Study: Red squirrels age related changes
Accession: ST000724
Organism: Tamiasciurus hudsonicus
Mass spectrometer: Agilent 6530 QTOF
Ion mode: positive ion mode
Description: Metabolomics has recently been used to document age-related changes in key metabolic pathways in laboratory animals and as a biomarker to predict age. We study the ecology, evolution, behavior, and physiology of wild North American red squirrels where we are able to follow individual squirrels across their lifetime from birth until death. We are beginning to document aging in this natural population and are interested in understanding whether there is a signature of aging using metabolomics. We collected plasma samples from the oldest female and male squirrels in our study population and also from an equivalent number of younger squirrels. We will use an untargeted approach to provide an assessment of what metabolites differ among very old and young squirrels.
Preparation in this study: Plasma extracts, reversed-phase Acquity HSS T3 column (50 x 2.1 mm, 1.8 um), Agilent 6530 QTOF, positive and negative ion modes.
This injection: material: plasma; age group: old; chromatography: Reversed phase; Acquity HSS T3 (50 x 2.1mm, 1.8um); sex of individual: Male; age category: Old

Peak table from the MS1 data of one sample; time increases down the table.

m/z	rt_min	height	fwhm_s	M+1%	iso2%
501.610	15.18	1.1e4	14	72	-
481.616	15.18	2.9e3	11	-	-
740.922	15.18	6.7e3	11	84	-
721.915	15.19	5.3e3	7	-	-
743.412	15.20	9.8e3	17	75	-
481.280	15.20	4.1e3	11	-	-
502.279	15.20	3.9e3	13	-	-
475.234	15.21	6.7e3	7	39	-
301.214	15.21	3.3e3	10	31	-
477.248	15.22	2.9e3	12	44	-
331.084	15.23	1.8e4	6	18	26
505.275	15.23	1.7e4	4	29	-
729.409	15.23	1.4e4	4	46	14
153.127	15.23	1.3e4	6	13	-
135.115	15.23	1.1e4	6	-	-
269.113	15.23	8.2e3	6	18	-
129.054	15.23	6.2e3	6	16	-
135.559	15.23	5.1e3	6	-	-
485.281	15.23	4.8e3	5	-	-
751.391	15.23	4.7e3	4	51	-
258.121	15.23	4.6e3	5	29	-
521.242	15.23	4.2e3	5	38	-
177.127	15.23	3.7e3	6	-	-
461.303	15.23	3.2e3	3	-	-
316.108	15.23	8.9e3	6	23	-
330.078	15.23	7.9e3	6	-	-
275.124	15.23	7.8e3	6	19	-
514.227	15.23	6.6e3	4	-	-
347.187	15.23	3.0e3	6	31	-
301.127	15.23	2.9e3	5	-	-
273.129	15.24	5.2e3	5	-	-
533.247	15.28	5.3e3	6	-	-
293.175	15.31	3.9e3	6	27	-
743.926	15.33	5.1e3	7	-	-
765.425	15.33	7.2e3	22	71	-
762.936	15.33	5.2e3	14	40	-
495.956	15.33	4.1e3	14	89	-
515.935	15.34	3.4e3	15	-	-
533.260	15.35	4.7e3	8	-	-
362.254	15.35	3.9e3	6	-	-
517.941	15.36	1.3e4	14	72	-
516.286	15.36	1.2e4	15	76	-
143.961	15.36	6.3e3	63	-	-
787.426	15.36	3.3e3	11	65	-
514.633	15.37	4.3e3	14	78	-
510.624	15.37	3.7e3	9	64	-
763.435	15.37	3.5e3	20	59	-
503.275	15.38	3.1e3	5	-	-
353.160	15.39	4.0e3	3	-	-
317.211	15.41	3.6e3	79	-	-
315.178	15.42	3.2e3	4	-	-
180.136	15.45	9.9e3	6	15	-
255.157	15.47	5.0e3	6	-	-
228.160	15.48	3.1e3	5	-	-
183.137	15.48	2.8e3	7	-	-
328.249	15.49	1.7e4	5	22	-
510.631	15.49	4.7e3	13	17	-
529.307	15.49	4.5e3	14	-	-
787.439	15.50	5.0e3	17	84	-
530.961	15.51	1.2e4	11	77	-
784.950	15.51	3.6e3	14	48	-
713.299	15.51	3.6e3	8	37	-
530.614	15.51	3.5e3	11	-	-
532.618	15.52	1.2e4	14	87	-
533.278	15.52	6.3e3	12	-	-
785.450	15.53	2.9e3	14	-	-
143.961	15.54	6.2e3	6	-	-
529.644	15.54	3.0e3	15	51	-
510.963	15.55	3.6e3	20	-	-
207.136	15.56	1.1e4	5	15	-
167.143	15.56	5.5e3	6	17	-
255.160	15.57	4.4e3	6	-	-
149.132	15.57	2.8e3	6	-	-
295.153	15.58	1.6e4	5	18	-
233.152	15.58	8.6e3	6	22	-
273.171	15.58	5.8e3	5	22	-
193.157	15.58	4.2e3	7	-	-
329.160	15.58	3.2e3	5	-	-
365.233	15.60	1.5e4	5	24	-
194.118	15.61	6.5e3	6	-	-
382.259	15.61	5.8e3	5	30	-
497.274	15.61	2.8e3	11	-	-
515.286	15.62	1.4e4	5	-	-
537.268	15.63	8.3e3	11	-	-
369.205	15.63	7.8e3	6	24	18
321.241	15.63	4.3e3	10	22	-
415.198	15.63	2.8e3	7	-	-
525.304	15.64	4.8e3	21	75	-
809.452	15.64	3.9e3	15	84	-
225.147	15.64	3.4e3	7	-	-
185.155	15.65	2.8e3	4	-	-
545.637	15.66	1.1e4	13	73	-
253.143	15.66	4.2e3	7	-	-
543.983	15.67	3.7e3	13	83	-
545.287	15.67	3.4e3	11	-	-
401.216	15.68	7.2e3	5	21	13
343.210	15.68	3.0e3	5	-	-
547.292	15.68	1.0e4	15	83	-
361.203	15.68	5.2e3	7	-	-
538.284	15.70	3.5e3	13	-	-
493.245	15.70	3.5e3	13	38	-
303.231	15.71	5.3e3	6	19	-
461.253	15.72	2.7e3	7	32	-
251.127	15.73	1.3e4	5	17	-
513.267	15.73	4.8e3	5	-	-
547.963	15.74	3.2e3	8	-	-
465.172	15.78	4.2e3	5	-	-
382.258	15.78	7.0e3	6	-	-
329.212	15.78	5.3e3	5	26	22
751.438	15.78	3.3e3	4	45	-
831.462	15.78	3.1e3	17	79	-
202.123	15.78	3.0e3	6	-	-
365.233	15.79	1.3e4	5	25	-
561.968	15.79	8.9e3	14	82	-
558.659	15.79	3.6e3	11	72	-
560.312	15.80	9.4e3	14	74	-
168.983	15.80	2.9e3	187	-	-
337.237	15.81	1.2e4	5	21	-
513.271	15.81	5.9e3	11	36	-
554.653	15.81	3.6e3	12	-	-
535.252	15.82	1.1e4	11	33	-
539.983	15.82	4.9e3	6	87	-
235.165	15.85	1.1e4	8	-	-
495.259	15.85	3.6e3	7	40	-
177.164	15.85	3.2e3	8	-	-
195.174	15.85	2.7e3	7	-	-
341.160	15.87	4.5e3	6	19	-
347.222	15.90	8.9e3	5	27	14
497.275	15.91	3.6e3	13	37	-
296.184	15.91	3.0e3	5	-	-
211.131	15.92	5.8e3	5	-	-
533.243	15.92	3.7e3	10	-	-
553.237	15.93	3.0e3	9	38	-
573.332	15.93	2.8e3	13	85	-
574.988	15.93	7.4e3	14	89	-
257.158	15.93	7.3e3	5	17	-
576.643	15.93	7.0e3	20	27	-
335.222	15.93	5.5e3	6	-	-
291.231	15.94	2.9e3	6	-	-
554.658	15.95	4.3e3	10	89	-
532.313	15.95	3.6e3	6	-	-
387.215	15.96	6.5e3	5	-	-
576.978	15.96	6.1e3	20	52	-
365.232	15.96	3.6e3	5	39	-
237.149	15.98	3.8e3	6	-	-
382.258	15.98	3.3e3	7	-	-
303.232	16.01	1.2e4	10	20	-
519.257	16.01	8.7e3	6	34	-
479.265	16.02	1.7e4	11	31	9
509.356	16.02	4.8e3	4	34	-
321.242	16.02	4.3e3	17	29	-
515.266	16.02	3.0e3	5	-	-
475.235	16.03	3.4e3	6	35	-
289.225	16.03	2.9e3	8	-	-
535.251	16.04	1.2e4	5	-	-
401.215	16.04	1.2e4	5	19	10
250.142	16.04	7.0e3	4	-	-
228.161	16.04	6.8e3	5	20	-
461.253	16.04	4.2e3	18	-	-
385.204	16.04	3.3e3	6	-	-
253.145	16.04	3.0e3	10	-	-
361.223	16.05	6.9e3	5	23	48
319.227	16.05	5.5e3	6	27	-
589.997	16.05	4.6e3	21	56	-
301.216	16.05	4.6e3	6	-	-
385.200	16.05	3.2e3	5	-	-
245.115	16.06	5.8e3	5	-	-
282.080	16.06	5.0e3	6	-	-
271.086	16.07	1.4e4	6	-	-
209.116	16.07	1.3e4	6	18	-
481.277	16.07	5.6e3	5	-	-
81.071	16.07	5.0e3	5	-	-
206.107	16.07	4.0e3	4	22	-
266.106	16.07	3.8e3	6	-	-
269.224	16.07	3.7e3	6	28	-
353.160	16.08	1.7e4	5	19	-
287.237	16.08	1.2e4	5	22	-
521.272	16.08	1.1e4	5	38	-
133.557	16.08	8.5e3	6	-	-
591.319	16.08	5.5e3	20	86	-
419.240	16.08	4.2e3	4	-	-
569.328	16.08	4.2e3	19	81	-
295.189	16.08	8.7e3	8	21	-
589.661	16.08	5.7e3	19	-	-
531.224	16.08	4.1e3	5	38	-
315.196	16.08	3.7e3	4	-	-
259.191	16.09	4.3e3	5	24	-
277.142	16.11	1.2e4	5	17	-
139.966	16.11	2.8e3	30	-	-
223.132	16.12	1.4e4	7	19	-
255.167	16.12	7.1e3	3	-	-
307.157	16.12	4.4e3	4	-	-
201.149	16.13	4.4e3	5	-	-
237.148	16.14	1.3e4	7	16	-
207.137	16.14	3.3e3	10	-	-
197.154	16.17	4.1e3	7	-	-
520.235	16.18	4.4e3	5	-	-
584.007	16.18	3.0e3	19	83	-
281.173	16.19	1.7e4	5	-	-
480.264	16.19	3.1e3	4	-	-
